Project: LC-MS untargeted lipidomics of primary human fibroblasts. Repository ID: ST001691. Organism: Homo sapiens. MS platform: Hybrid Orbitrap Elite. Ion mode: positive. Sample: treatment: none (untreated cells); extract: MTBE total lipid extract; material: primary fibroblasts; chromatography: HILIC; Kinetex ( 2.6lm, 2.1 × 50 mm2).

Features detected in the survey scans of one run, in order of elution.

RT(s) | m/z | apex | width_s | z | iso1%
114 | 586.431 | 9.2e3 | 16 | - | -
114 | 516.353 | 8.3e3 | 36 | - | -
114 | 306.300 | 6.8e3 | 16 | - | -
114 | 309.254 | 6.7e3 | 8 | - | -
114 | 450.321 | 6.4e3 | 31 | - | -
114 | 389.269 | 4.6e3 | 3 | - | -
114 | 208.133 | 3.8e3 | 5 | - | -
115 | 956.798 | 7.8e3 | 4 | - | -
115 | 642.005 | 6.2e3 | 4 | - | -
115 | 287.077 | 5.0e3 | 16 | - | -
115 | 538.162 | 4.7e3 | 4 | - | -
115 | 310.311 | 3.8e3 | 8 | - | -
116 | 446.384 | 1.3e4 | 11 | - | -
116 | 671.514 | 1.1e4 | 6 | 1 | 40
116 | 474.415 | 1.0e4 | 13 | - | -
116 | 472.327 | 9.1e3 | 73 | - | -
116 | 686.031 | 8.8e3 | 10 | - | -
116 | 297.242 | 6.3e3 | 15 | - | -
116 | 328.285 | 6.1e3 | 9 | - | -
116 | 399.274 | 5.3e3 | 7 | - | -
116 | 1146.331 | 4.6e3 | 7 | - | -
116 | 341.269 | 8.9e3 | 8 | - | -
116 | 820.740 | 6.8e3 | 21 | - | -
116 | 542.441 | 6.8e3 | 9 | - | -
116 | 640.478 | 6.7e3 | 16 | - | -
116 | 363.172 | 5.9e3 | 19 | - | -
116 | 401.345 | 4.7e3 | 11 | - | -
117 | 228.232 | 7.8e3 | 7 | - | -
117 | 640.442 | 6.6e3 | 23 | - | -
117 | 794.724 | 5.9e3 | 29 | - | -
117 | 277.143 | 5.7e3 | 8 | - | -
117 | 289.227 | 4.2e3 | 7 | - | -
117 | 382.259 | 3.8e3 | 8 | - | -
118 | 283.098 | 1.2e4 | 2 | - | -
118 | 331.209 | 1.2e4 | 21 | - | -
118 | 808.739 | 7.4e3 | 10 | - | -
118 | 284.207 | 6.5e3 | 10 | - | -
118 | 448.290 | 5.8e3 | 8 | - | -
118 | 226.180 | 4.9e3 | 7 | - | -
118 | 526.446 | 4.9e3 | 7 | - | -
